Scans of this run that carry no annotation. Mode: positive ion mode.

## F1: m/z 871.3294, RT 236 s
{"ions": [[219.033,4.1],[363.117,3.7],[399.206,5.9],[405.222,3.8],[437.195,8.0],[438.280,5.9],[440.250,3.8],[449.265,6.7],[452.124,4.0],[467.275,66.5],[467.462,5.3],[468.276,11.8],[470.275,4.3],[480.680,3.7],[493.254,4.3],[494.253,5.7],[511.263,100.0],[512.269,37.8],[512.372,4.4],[513.274,10.1],[515.279,4.6],[688.886,5.0]]}

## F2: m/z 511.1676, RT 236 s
{"ions": [[146.067,2.9],[174.894,2.4],[176.042,2.4],[256.220,2.5],[343.222,2.8],[345.219,2.4],[429.277,2.4],[431.299,2.7],[437.262,2.9],[449.205,2.9],[449.266,3.6],[467.275,100.0],[468.282,21.1],[469.282,11.9],[470.988,2.8],[473.280,2.8],[477.246,4.4],[479.244,3.0],[492.295,2.5],[493.252,18.2],[494.260,6.6],[509.277,8.0]]}

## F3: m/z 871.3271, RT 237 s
{"ions": [[387.253,7.8],[395.219,7.8],[399.200,15.4],[400.212,8.6],[419.273,7.2],[421.247,7.2],[427.251,9.6],[437.187,11.6],[455.163,7.2],[467.273,51.5],[468.275,11.2],[491.273,16.7],[493.248,8.3],[511.265,100.0],[512.266,32.9],[513.281,9.9],[514.284,7.8],[539.305,8.1],[555.257,10.1],[621.237,7.5],[829.345,9.3],[859.498,7.8]]}

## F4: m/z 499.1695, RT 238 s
{"ions": [[107.088,44.8],[151.067,45.5],[153.060,39.3],[207.022,77.9],[208.035,61.3],[271.064,37.9],[273.222,39.3],[275.237,47.6],[295.197,42.8],[297.143,48.3],[393.276,55.2],[409.238,43.4],[425.234,40.7],[439.287,47.6],[441.256,42.8],[442.265,43.4],[442.809,50.3],[459.246,98.6],[479.285,54.5],[484.268,48.3],[497.231,54.5],[497.286,100.0]]}

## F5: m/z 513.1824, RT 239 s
{"ions": [[121.096,20.5],[137.062,23.6],[149.098,26.6],[168.980,21.3],[183.039,21.7],[192.892,20.1],[234.112,21.3],[237.036,59.3],[263.124,25.5],[267.141,20.9],[275.245,25.5],[329.260,23.6],[348.132,21.7],[395.282,25.5],[437.266,21.7],[467.272,41.5],[469.288,65.8],[470.291,30.0],[478.293,26.2],[485.258,23.6],[500.249,22.4],[511.267,100.0]]}

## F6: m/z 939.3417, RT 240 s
{"ions": [[437.265,35.2],[438.267,10.4],[477.281,5.9],[481.255,100.0],[482.257,28.9],[483.260,5.3]]}

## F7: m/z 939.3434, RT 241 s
{"ions": [[437.265,35.5],[438.267,9.4],[439.270,2.9],[463.241,2.0],[481.255,100.0],[482.257,30.9],[483.260,4.6]]}

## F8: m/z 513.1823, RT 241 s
{"ions": [[177.087,31.1],[183.109,34.8],[187.116,41.5],[197.040,37.2],[203.091,32.9],[237.033,73.2],[243.136,47.0],[245.169,37.2],[320.152,33.6],[322.171,34.8],[354.213,33.6],[408.203,32.9],[427.251,44.5],[441.263,39.0],[451.244,48.2],[463.259,33.6],[467.272,50.0],[469.289,43.3],[478.745,36.6],[497.232,50.0],[510.289,40.9],[511.264,100.0]]}

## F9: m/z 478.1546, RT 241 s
{"ions": [[161.129,3.4],[163.035,3.4],[167.035,2.7],[273.220,3.2],[274.229,3.0],[377.249,5.0],[379.264,7.2],[397.275,3.6],[419.253,3.9],[423.249,6.8],[437.264,100.0],[438.268,16.5],[441.262,47.3],[442.264,16.5],[443.268,3.5],[447.248,2.7],[459.272,27.5],[460.274,8.9],[463.245,5.5],[469.240,8.2],[469.740,7.6],[470.247,3.5]]}

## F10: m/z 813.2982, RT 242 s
{"ions": [[297.214,2.4],[355.185,21.7],[356.191,9.4],[377.255,2.0],[419.249,2.6],[437.264,44.5],[438.266,16.2],[439.271,5.0],[463.246,3.0],[464.245,3.4],[478.253,2.3],[481.254,100.0],[482.257,28.8],[483.260,8.3]]}

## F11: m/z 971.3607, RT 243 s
{"ions": [[237.035,5.2],[425.211,7.0],[437.266,15.9],[438.264,6.2],[441.259,4.4],[451.284,5.8],[463.239,7.4],[469.200,12.4],[469.283,8.8],[481.252,63.6],[482.255,19.9],[483.260,9.9],[487.211,14.4],[487.281,4.4],[497.249,14.0],[510.297,5.5],[511.267,8.8],[513.279,100.0],[514.284,54.5],[515.268,14.7],[516.255,6.5],[969.550,4.7]]}

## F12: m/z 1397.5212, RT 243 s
{"ions": [[303.031,2.0],[329.173,2.2],[437.260,3.0],[441.255,3.4],[461.293,2.2],[481.254,100.0],[481.392,2.4],[482.255,27.3],[483.254,5.6],[939.523,17.0],[940.525,14.2],[941.528,4.2],[955.454,2.4],[957.481,2.7]]}

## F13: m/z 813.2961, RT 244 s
{"ions": [[161.024,7.2],[174.140,6.4],[178.061,6.3],[203.034,7.3],[264.303,6.3],[332.224,6.0],[347.119,6.2],[355.186,25.9],[355.259,6.8],[356.185,22.0],[437.264,41.1],[438.267,12.7],[439.269,9.6],[459.295,6.2],[462.293,6.2],[477.257,12.2],[479.264,11.0],[481.254,100.0],[482.258,36.4],[565.214,6.5],[728.344,6.4],[809.445,9.2]]}

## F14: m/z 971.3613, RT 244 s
{"ions": [[159.116,6.5],[178.096,6.3],[257.231,8.5],[273.225,7.2],[379.035,7.8],[437.265,23.1],[451.262,8.9],[455.279,7.7],[481.255,53.8],[482.257,25.8],[483.260,8.7],[490.225,6.4],[497.246,13.0],[498.251,10.4],[503.231,9.1],[509.222,7.3],[511.271,13.7],[512.272,7.3],[513.281,100.0],[514.288,33.3],[515.275,14.8],[967.555,7.7]]}

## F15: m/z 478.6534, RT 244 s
{"ions": [[109.103,6.4],[187.143,5.1],[215.178,6.1],[256.216,5.1],[273.222,9.5],[274.228,6.6],[397.273,6.2],[406.248,4.7],[419.251,5.5],[423.253,11.1],[437.264,100.0],[438.271,28.9],[441.262,33.8],[442.265,18.5],[443.264,5.6],[447.748,5.5],[456.250,5.7],[458.287,4.9],[459.273,21.1],[460.286,15.3],[469.245,8.8],[470.255,5.4]]}

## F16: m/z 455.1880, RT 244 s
{"ions": [[121.099,8.4],[149.131,14.6],[159.113,8.1],[167.036,8.6],[171.114,8.4],[173.130,9.2],[185.133,9.6],[187.145,9.5],[201.161,12.6],[205.159,8.7],[257.222,8.2],[273.221,9.3],[287.233,9.4],[307.171,10.4],[377.249,28.2],[379.262,27.1],[395.259,10.8],[397.272,25.4],[405.241,18.5],[423.253,39.7],[441.262,100.0],[453.259,9.2]]}

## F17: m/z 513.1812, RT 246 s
{"ions": [[149.098,12.9],[230.171,12.4],[237.035,26.2],[251.109,14.3],[273.218,18.6],[275.240,12.7],[285.227,12.7],[378.942,13.1],[423.291,18.6],[430.275,12.9],[437.200,13.4],[437.267,20.6],[451.288,14.9],[455.276,23.5],[475.269,12.4],[485.278,13.6],[494.258,14.7],[497.246,100.0],[498.253,46.4],[499.305,24.2],[510.292,15.8],[511.261,47.3]]}

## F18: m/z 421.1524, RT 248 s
{"ions": [[121.107,65.2],[143.029,60.7],[161.130,53.9],[181.066,61.8],[204.150,68.5],[257.161,53.9],[267.124,52.8],[275.230,59.6],[276.252,62.9],[306.136,53.9],[306.171,52.8],[319.153,59.6],[324.231,100.0],[341.128,52.8],[342.658,73.0],[350.657,55.1],[381.246,98.9],[383.217,95.5],[400.262,57.3],[401.240,56.2],[403.252,53.9],[419.268,60.7]]}

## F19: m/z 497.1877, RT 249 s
{"ions": [[153.023,3.4],[165.015,3.5],[189.160,3.7],[229.121,3.9],[246.067,3.7],[257.161,4.0],[271.156,4.0],[275.017,3.5],[275.228,3.4],[293.049,3.3],[333.243,4.1],[343.126,3.3],[345.168,4.4],[421.242,6.3],[433.263,3.4],[435.251,3.3],[451.277,46.6],[451.381,3.3],[452.282,14.6],[453.282,3.6],[494.724,3.7],[495.269,100.0]]}

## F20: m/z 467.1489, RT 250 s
{"ions": [[109.101,76.9],[123.083,47.9],[137.069,47.0],[149.062,51.3],[162.976,48.7],[180.071,46.2],[185.105,47.9],[193.007,63.2],[197.080,94.1],[198.075,48.7],[199.110,48.7],[205.058,51.3],[215.056,57.3],[241.157,47.0],[246.195,48.7],[273.218,100.0],[275.231,59.0],[379.942,59.0],[395.255,57.3],[449.245,48.7],[451.281,59.0],[465.258,57.3]]}

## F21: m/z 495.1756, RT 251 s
{"ions": [[200.059,2.5],[297.219,2.9],[393.229,3.5],[430.264,3.3],[433.266,3.1],[451.279,100.0],[452.281,29.4],[453.288,5.7],[469.246,2.1],[477.258,3.8],[478.752,2.8],[492.302,2.7],[493.257,4.0]]}

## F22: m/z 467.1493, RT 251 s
{"ions": [[125.062,30.1],[131.083,27.2],[134.078,28.9],[153.054,35.3],[157.111,43.4],[183.117,27.2],[193.010,100.0],[258.080,30.6],[269.190,27.8],[297.147,42.2],[298.222,29.5],[340.081,30.1],[369.255,28.9],[385.203,31.8],[395.263,40.5],[400.174,28.3],[413.313,33.5],[423.245,33.0],[428.240,28.3],[430.287,27.8],[441.251,34.7],[465.253,40.5]]}

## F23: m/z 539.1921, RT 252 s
{"ions": [[140.068,38.5],[189.174,25.0],[205.024,29.0],[217.132,27.0],[221.032,25.0],[290.140,27.5],[311.106,27.5],[311.148,24.5],[314.227,39.0],[329.158,29.0],[403.217,30.0],[422.264,47.0],[453.246,30.0],[474.154,31.5],[481.286,31.0],[495.262,86.0],[495.305,100.0],[496.304,66.0],[498.239,24.5],[499.292,27.0],[519.238,44.0],[537.231,24.5]]}

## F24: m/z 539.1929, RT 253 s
{"ions": [[110.105,11.1],[209.038,11.5],[217.156,16.3],[234.084,11.1],[257.218,10.9],[265.074,18.6],[269.233,13.2],[429.230,11.3],[440.464,11.5],[459.267,11.1],[462.280,10.9],[463.294,11.1],[467.230,10.5],[489.489,10.9],[492.283,10.5],[493.254,16.9],[495.306,100.0],[496.310,13.8],[497.287,11.8],[518.315,11.8],[519.303,11.5],[519.764,11.5]]}

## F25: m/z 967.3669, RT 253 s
{"ions": [[343.198,6.5],[355.201,6.7],[362.200,6.7],[391.064,6.6],[445.237,6.7],[451.281,41.2],[452.281,12.2],[455.269,10.9],[467.247,9.4],[477.264,8.2],[483.299,10.4],[484.301,9.1],[491.276,6.6],[493.263,8.3],[495.271,100.0],[496.273,33.8],[497.282,10.5],[498.289,6.6],[505.284,8.7],[506.291,6.9],[508.283,9.7],[904.045,6.6]]}

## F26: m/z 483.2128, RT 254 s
{"ions": [[149.059,43.6],[153.055,26.7],[207.024,44.5],[233.154,19.4],[257.223,20.6],[273.220,20.0],[373.212,19.1],[409.236,44.9],[410.241,38.2],[419.216,21.8],[423.291,27.0],[437.235,60.9],[441.260,21.5],[445.248,23.0],[449.232,27.9],[451.244,21.5],[465.262,20.0],[467.236,48.8],[467.276,24.5],[469.262,100.0],[481.217,98.8],[481.253,77.6]]}

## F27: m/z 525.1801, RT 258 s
{"ions": [[144.056,7.7],[185.132,10.7],[233.114,7.5],[276.242,10.0],[299.185,8.8],[409.236,9.5],[423.287,8.1],[437.275,11.7],[439.239,14.8],[445.253,13.5],[467.243,7.7],[481.103,8.2],[481.258,50.4],[481.287,100.0],[482.267,41.7],[483.256,8.6],[491.310,13.0],[499.262,9.3],[499.297,8.6],[509.290,8.4],[522.284,12.5],[523.265,78.6]]}

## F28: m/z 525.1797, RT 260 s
{"ions": [[125.018,5.0],[250.000,4.5],[251.050,6.2],[275.240,5.0],[357.215,4.5],[372.179,4.6],[407.253,6.4],[463.286,6.1],[464.285,4.3],[465.300,6.0],[469.258,5.5],[481.291,100.0],[482.291,33.7],[483.301,19.8],[484.306,8.5],[485.239,5.3],[507.273,9.8],[508.268,7.4],[509.267,7.8],[514.275,5.1],[522.284,4.9],[523.264,35.7]]}

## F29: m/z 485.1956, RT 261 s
{"ions": [[139.035,12.9],[145.098,13.1],[149.057,23.0],[149.127,15.9],[153.051,16.9],[189.160,12.4],[211.058,12.6],[247.135,12.1],[273.220,45.8],[274.224,16.0],[275.236,17.6],[339.223,13.3],[377.248,17.0],[423.286,39.0],[425.270,14.6],[466.293,16.4],[467.277,96.0],[468.277,29.6],[469.294,22.9],[482.258,20.4],[483.269,100.0],[483.306,92.9]]}

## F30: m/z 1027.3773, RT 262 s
{"ions": [[161.102,3.5],[299.237,3.7],[393.315,3.5],[399.244,3.3],[462.319,4.4],[481.289,44.3],[482.293,10.0],[483.304,7.9],[504.343,3.3],[507.284,6.8],[523.264,5.6],[525.280,100.0],[526.283,45.0],[526.367,3.6],[527.295,38.0],[528.304,15.6],[529.292,5.1],[530.360,3.7],[539.259,3.3],[548.279,3.3],[671.255,3.3],[1007.225,3.3]]}

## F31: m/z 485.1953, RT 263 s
{"ions": [[147.005,7.6],[149.054,7.8],[187.145,7.4],[211.061,9.9],[249.120,9.1],[255.210,9.9],[273.220,41.9],[274.224,15.3],[275.233,10.3],[323.162,6.7],[396.252,7.2],[421.229,9.0],[422.236,7.0],[423.286,20.6],[424.286,9.9],[425.266,7.5],[439.278,6.7],[451.279,7.9],[467.277,55.5],[468.281,19.1],[469.291,15.3],[483.272,100.0]]}

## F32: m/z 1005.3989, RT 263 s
{"ions": [[113.096,9.7],[187.154,9.7],[273.216,26.6],[274.224,16.9],[299.168,10.7],[359.226,9.9],[364.142,10.1],[439.292,10.1],[467.273,19.8],[468.282,13.4],[481.309,11.3],[485.285,36.9],[486.293,38.3],[487.262,10.7],[487.297,13.0],[503.297,100.0],[504.299,32.6],[505.317,23.1],[506.325,10.3],[507.268,17.3],[513.295,11.3],[521.283,10.7]]}

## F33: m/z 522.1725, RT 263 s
{"ions": [[183.065,6.3],[187.146,6.4],[207.062,6.1],[273.218,6.5],[297.211,7.0],[319.164,4.5],[376.232,6.8],[421.239,5.7],[439.250,7.2],[439.277,4.6],[449.239,4.9],[463.278,7.2],[479.229,4.6],[481.289,100.0],[482.294,21.3],[485.286,20.0],[486.288,9.0],[503.294,23.9],[504.302,5.2],[505.308,5.1],[507.271,6.7],[520.309,7.2]]}

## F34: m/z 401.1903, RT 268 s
{"ions": [[109.100,86.2],[110.104,28.2],[135.080,29.9],[145.101,19.1],[147.078,22.6],[159.080,18.3],[161.094,20.2],[171.079,21.3],[173.091,38.5],[201.129,29.7],[203.142,27.9],[211.114,27.1],[229.124,35.5],[259.164,17.4],[273.220,100.0],[370.128,19.8],[381.241,40.0],[382.242,30.1],[383.254,51.0],[383.285,28.4],[384.251,27.1],[399.249,39.1]]}

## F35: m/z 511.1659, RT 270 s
{"ions": [[165.132,21.6],[195.106,24.9],[234.042,21.2],[236.055,21.6],[237.032,46.9],[273.219,38.2],[275.241,21.6],[399.268,22.0],[423.242,28.6],[435.253,23.6],[443.279,23.6],[449.262,22.4],[467.278,97.9],[468.235,29.9],[468.271,26.6],[472.276,21.2],[481.237,21.6],[490.276,46.0],[497.294,46.0],[507.736,24.1],[508.265,25.3],[509.287,100.0]]}

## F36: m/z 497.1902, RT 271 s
{"ions": [[118.080,8.9],[165.056,10.4],[171.110,10.3],[175.068,9.0],[175.150,8.7],[191.069,9.2],[221.039,46.4],[227.057,8.7],[273.222,13.8],[321.888,9.5],[423.250,10.4],[445.249,8.9],[453.293,100.0],[454.295,41.9],[455.302,10.3],[477.205,11.6],[477.242,10.0],[481.277,10.1],[483.270,10.1],[487.228,9.8],[494.240,9.0],[495.269,90.9]]}

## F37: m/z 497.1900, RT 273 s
{"ions": [[99.081,10.1],[163.045,9.7],[177.090,9.3],[221.041,57.7],[229.121,10.7],[233.111,9.9],[289.121,9.7],[297.072,9.7],[302.114,11.6],[306.993,9.5],[341.146,11.2],[399.228,14.7],[437.936,9.9],[439.245,10.1],[452.270,11.8],[453.292,100.0],[454.295,12.6],[464.747,9.7],[479.278,13.1],[482.291,17.9],[483.261,9.5],[495.269,74.7]]}

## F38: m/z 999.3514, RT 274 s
{"ions": [[237.036,5.5],[247.156,2.8],[423.245,4.2],[424.257,2.4],[441.255,4.5],[442.319,2.3],[451.206,2.4],[467.275,15.4],[468.275,4.1],[481.255,2.5],[483.291,4.4],[489.277,3.0],[497.316,2.5],[498.283,3.4],[511.264,100.0],[512.267,43.3],[513.273,10.4],[514.271,2.2],[529.311,10.0],[534.280,2.2],[542.259,2.3],[752.410,2.2]]}

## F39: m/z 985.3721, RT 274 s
{"ions": [[271.038,4.3],[423.248,5.3],[425.254,4.7],[441.257,7.7],[467.276,8.6],[468.277,5.4],[469.275,4.9],[475.317,3.5],[481.254,3.5],[481.290,4.8],[489.285,3.3],[495.264,4.6],[497.280,13.2],[498.229,3.3],[498.284,5.0],[499.302,3.2],[500.303,4.4],[511.265,100.0],[512.269,38.0],[513.272,5.7],[891.489,3.7],[983.539,4.6]]}

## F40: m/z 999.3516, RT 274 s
{"ions": [[237.037,3.5],[371.147,2.3],[423.248,4.7],[424.251,2.8],[435.252,2.2],[441.259,2.5],[467.275,14.7],[468.284,3.7],[489.286,2.1],[510.294,2.1],[511.266,100.0],[512.267,36.1],[513.269,11.4],[529.314,2.6],[541.327,2.2]]}

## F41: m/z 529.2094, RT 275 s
{"ions": [[186.135,46.3],[208.035,52.9],[273.241,47.1],[289.020,56.2],[332.136,45.4],[336.159,44.6],[429.228,55.3],[453.300,100.0],[456.263,47.1],[459.277,46.3],[487.264,45.4],[497.288,75.2],[498.292,52.0],[508.254,69.4],[508.749,77.7],[509.765,60.3],[513.312,62.0],[515.300,56.2],[526.276,62.0],[527.239,75.2],[527.299,83.4],[527.423,60.3]]}

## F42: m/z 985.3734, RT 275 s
{"ions": [[221.038,4.5],[237.039,3.6],[349.135,4.1],[363.152,4.4],[371.144,3.6],[423.250,6.7],[440.276,4.1],[467.279,15.7],[468.274,7.0],[471.273,4.7],[489.279,4.0],[495.284,6.1],[497.287,9.2],[498.302,8.1],[499.298,8.2],[511.265,100.0],[512.267,36.9],[513.267,10.9],[514.267,5.0],[533.250,4.3],[545.246,4.9],[745.434,4.4]]}

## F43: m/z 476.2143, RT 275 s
{"ions": [[147.115,14.5],[149.022,16.4],[149.130,14.6],[161.131,14.1],[201.160,17.3],[215.180,16.0],[257.228,21.1],[259.236,13.6],[275.235,25.8],[379.260,37.8],[380.263,17.9],[381.284,15.5],[397.272,16.1],[407.260,17.1],[421.271,21.4],[425.267,24.9],[439.284,100.0],[440.288,27.9],[457.292,85.2],[458.293,33.5],[473.283,14.1],[474.287,19.0]]}

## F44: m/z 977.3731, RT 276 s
{"ions": [[187.144,9.0],[256.227,6.7],[257.223,8.3],[258.235,6.6],[269.186,6.2],[273.221,7.9],[275.234,7.2],[327.236,6.5],[355.225,9.1],[429.259,8.8],[430.259,6.3],[467.273,5.3],[471.272,33.2],[472.280,8.9],[473.279,8.8],[481.344,5.4],[489.283,100.0],[490.288,40.6],[491.298,8.4],[511.262,13.5],[512.266,5.3],[533.241,5.2]]}

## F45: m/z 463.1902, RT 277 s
{"ions": [[123.116,26.6],[131.068,24.3],[188.993,100.0],[189.059,26.2],[190.989,36.9],[192.031,25.7],[199.129,24.3],[254.199,26.2],[272.206,24.8],[273.220,93.9],[294.144,31.8],[326.122,81.3],[407.216,24.8],[412.265,29.0],[425.190,24.8],[429.257,32.7],[442.303,24.3],[443.192,48.6],[444.198,31.3],[446.193,27.6],[461.198,35.5],[463.196,30.4]]}

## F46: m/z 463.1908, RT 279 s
{"ions": [[105.069,28.7],[109.061,30.5],[125.100,39.7],[126.912,28.7],[135.112,36.0],[137.127,28.7],[185.132,28.1],[188.991,100.0],[205.047,30.5],[215.171,28.1],[223.072,28.1],[248.135,29.9],[255.205,48.8],[273.067,29.9],[273.221,56.1],[274.103,27.4],[276.229,27.4],[296.969,30.5],[317.857,31.7],[404.177,32.3],[442.255,43.3],[449.273,29.3]]}

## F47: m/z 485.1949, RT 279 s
{"ions": [[139.039,29.0],[140.035,18.0],[147.113,19.5],[151.110,17.8],[155.028,32.9],[155.090,17.5],[165.015,18.4],[173.137,23.2],[187.149,28.5],[200.116,20.2],[273.216,20.6],[275.236,50.2],[355.224,21.3],[385.200,18.4],[423.289,18.4],[449.270,26.5],[453.261,22.6],[467.276,100.0],[468.280,71.7],[471.274,93.8],[483.195,23.0],[483.277,21.3]]}

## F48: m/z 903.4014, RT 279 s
{"ions": [[95.084,7.2],[217.153,6.4],[244.021,7.4],[343.097,6.9],[386.685,6.4],[403.202,5.9],[434.384,6.6],[435.247,6.6],[442.257,9.3],[463.278,100.0],[464.245,16.8],[464.283,26.3],[464.803,7.0],[465.295,9.2],[483.275,6.8],[526.189,6.2],[551.298,6.1],[610.944,8.0],[658.198,6.5],[670.796,7.2],[729.155,5.9],[867.561,5.9]]}

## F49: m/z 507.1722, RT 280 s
{"ions": [[62.075,7.4],[119.081,10.2],[133.098,10.9],[185.045,10.1],[189.009,9.3],[213.082,11.6],[213.160,7.8],[257.223,11.4],[257.959,7.4],[258.246,8.6],[297.213,11.9],[423.253,16.1],[463.278,100.0],[464.284,46.5],[465.248,8.7],[465.290,10.5],[471.277,13.1],[471.308,17.0],[472.309,12.8],[487.303,8.0],[489.285,10.9],[489.318,21.7]]}

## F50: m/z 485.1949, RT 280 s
{"ions": [[139.037,41.4],[147.114,23.5],[187.147,25.0],[193.050,18.1],[197.043,14.9],[199.143,24.0],[206.160,12.8],[217.084,21.2],[221.121,12.2],[267.141,12.6],[275.236,16.8],[287.231,15.3],[317.173,15.1],[335.160,12.8],[355.220,25.2],[421.277,35.1],[449.270,21.2],[453.258,12.4],[467.277,100.0],[468.278,73.9],[469.287,27.9],[471.271,61.8]]}

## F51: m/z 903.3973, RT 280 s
{"ions": [[165.140,6.5],[189.018,7.6],[231.101,7.3],[258.226,5.4],[263.037,5.6],[263.169,5.1],[349.120,5.4],[400.020,7.8],[423.284,5.4],[424.910,6.1],[441.256,6.4],[449.260,6.8],[462.242,5.5],[463.280,100.0],[464.283,46.0],[465.289,7.3],[479.277,17.5],[511.251,5.2],[541.267,5.8],[770.849,7.7],[819.439,5.2],[842.151,5.5]]}

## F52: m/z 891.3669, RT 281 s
{"ions": [[214.989,7.4],[259.124,8.0],[311.922,7.6],[367.789,7.3],[407.256,7.1],[447.249,46.7],[448.267,15.4],[451.246,100.0],[452.252,31.2],[455.129,7.3],[463.280,43.4],[464.280,7.4],[465.276,10.9],[504.334,9.5],[533.257,8.3],[549.324,9.2],[590.255,8.6],[631.841,9.2],[660.212,8.8],[679.145,8.5],[726.219,8.5],[873.439,9.5]]}

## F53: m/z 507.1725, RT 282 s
{"ions": [[133.101,10.5],[167.033,11.8],[189.013,8.9],[237.036,38.3],[259.241,8.4],[273.216,13.8],[311.191,8.1],[357.156,8.0],[375.212,9.5],[423.296,10.5],[432.243,8.4],[448.255,9.0],[452.246,7.1],[454.311,10.5],[463.280,100.0],[464.283,83.9],[465.277,17.6],[467.237,7.4],[471.310,44.5],[472.316,7.7],[487.299,13.7],[489.320,23.9]]}

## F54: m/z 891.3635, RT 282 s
{"ions": [[189.011,22.1],[255.215,9.3],[267.090,9.9],[289.240,9.5],[292.141,8.9],[299.709,10.1],[309.145,8.9],[355.094,11.1],[357.250,9.1],[439.254,9.1],[447.246,48.2],[451.245,100.0],[452.246,9.7],[453.242,14.2],[463.246,30.5],[463.280,17.3],[464.252,20.0],[464.289,17.5],[642.792,10.3],[654.142,10.5],[823.815,10.9],[888.491,9.3]]}

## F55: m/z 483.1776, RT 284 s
{"ions": [[181.093,11.8],[197.137,21.0],[201.052,13.4],[201.168,14.7],[203.178,15.7],[273.219,19.8],[275.225,13.2],[294.141,12.6],[421.238,41.9],[437.264,43.0],[438.270,25.5],[439.248,100.0],[440.245,31.6],[441.278,13.4],[453.248,12.8],[455.269,12.0],[456.271,13.6],[467.274,39.7],[468.282,13.4],[469.294,13.0],[481.260,38.9],[481.291,68.4]]}

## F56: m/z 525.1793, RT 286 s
{"ions": [[171.024,6.7],[197.040,7.0],[239.091,7.4],[251.052,14.7],[271.206,7.5],[273.225,13.5],[447.248,10.5],[449.260,8.9],[451.246,9.0],[479.269,18.2],[481.261,6.7],[481.296,11.4],[482.284,15.2],[483.268,15.2],[499.266,14.9],[499.329,7.0],[505.291,7.9],[507.272,100.0],[508.270,15.2],[509.271,7.9],[511.306,7.3],[523.263,44.8]]}

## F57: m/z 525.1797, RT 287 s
{"ions": [[175.131,16.7],[249.044,14.9],[267.118,15.5],[364.237,18.5],[438.274,15.5],[447.251,21.5],[449.273,22.4],[450.269,33.7],[451.247,14.6],[479.238,26.9],[480.245,26.3],[481.250,38.5],[482.259,63.9],[483.263,50.5],[494.033,15.5],[499.267,25.1],[500.264,22.1],[507.268,100.0],[508.270,78.2],[509.267,19.7],[523.264,51.6],[523.306,23.3]]}

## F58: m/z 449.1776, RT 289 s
{"ions": [[109.103,29.9],[173.020,100.0],[174.024,53.3],[207.038,29.9],[252.128,33.5],[263.208,31.7],[271.214,29.9],[273.218,64.6],[274.220,30.5],[281.186,28.7],[303.183,33.5],[309.089,30.5],[320.922,32.3],[344.898,31.1],[371.185,27.6],[385.271,30.5],[393.244,27.6],[406.279,29.9],[413.212,27.6],[413.281,29.9],[447.250,100.0],[447.318,27.6]]}

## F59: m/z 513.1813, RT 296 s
{"ions": [[125.103,31.4],[163.144,31.4],[193.011,51.0],[223.030,34.6],[231.198,32.7],[237.044,30.7],[239.051,50.3],[274.220,33.3],[275.230,36.0],[284.951,32.0],[306.888,30.7],[324.665,33.3],[405.245,45.7],[409.239,35.3],[433.286,32.0],[435.185,30.7],[435.255,32.7],[455.265,31.4],[469.286,51.6],[493.870,30.7],[503.946,32.0],[511.263,100.0]]}

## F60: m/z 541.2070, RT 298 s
{"ions": [[167.921,14.7],[221.156,17.8],[251.178,14.3],[265.070,15.5],[266.074,13.8],[267.063,14.0],[463.283,16.5],[467.268,17.8],[481.301,16.0],[482.942,16.2],[489.486,14.7],[497.312,43.7],[498.312,35.0],[499.265,28.0],[501.266,17.8],[509.266,14.0],[509.993,14.7],[532.327,21.0],[537.311,23.2],[538.266,19.5],[538.492,14.0],[539.295,100.0]]}

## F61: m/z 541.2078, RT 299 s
{"ions": [[173.075,13.9],[189.048,14.9],[197.046,14.6],[233.075,17.4],[273.060,17.7],[338.198,14.2],[415.955,17.4],[442.475,13.9],[478.288,13.9],[497.274,20.3],[497.319,100.0],[498.075,14.6],[498.324,52.9],[498.382,16.1],[499.294,20.6],[501.777,14.2],[508.269,14.2],[525.284,17.7],[538.262,20.3],[538.324,16.1],[539.256,26.0],[539.302,45.3]]}

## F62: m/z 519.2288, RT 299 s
{"ions": [[135.117,17.2],[147.005,78.5],[151.034,18.1],[161.130,15.7],[163.149,15.7],[173.134,20.1],[187.144,19.0],[209.131,17.5],[225.077,17.9],[257.226,21.7],[258.231,14.4],[263.178,15.9],[377.243,17.2],[451.278,49.8],[452.283,28.3],[455.278,38.1],[457.254,15.1],[483.308,100.0],[484.309,29.7],[485.301,15.0],[501.318,75.7],[502.321,21.4]]}

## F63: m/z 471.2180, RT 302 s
{"ions": [[121.099,41.5],[135.043,26.7],[150.025,27.2],[163.147,35.5],[177.030,33.6],[213.067,33.2],[256.214,26.7],[273.222,85.3],[275.236,44.7],[361.251,33.6],[385.213,31.3],[388.072,32.3],[409.301,27.2],[437.284,38.7],[453.263,29.5],[454.295,41.0],[455.275,100.0],[456.280,36.9],[457.277,27.2],[469.211,32.7],[469.252,35.0],[469.379,27.2]]}

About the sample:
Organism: Cyanobacteria
Mass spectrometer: maXis
Preparation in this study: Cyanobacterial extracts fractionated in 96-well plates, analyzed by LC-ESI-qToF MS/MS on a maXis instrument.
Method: LC-ESI-qToF MS/MS, maXis
Project: Cyanobacteria
MassIVE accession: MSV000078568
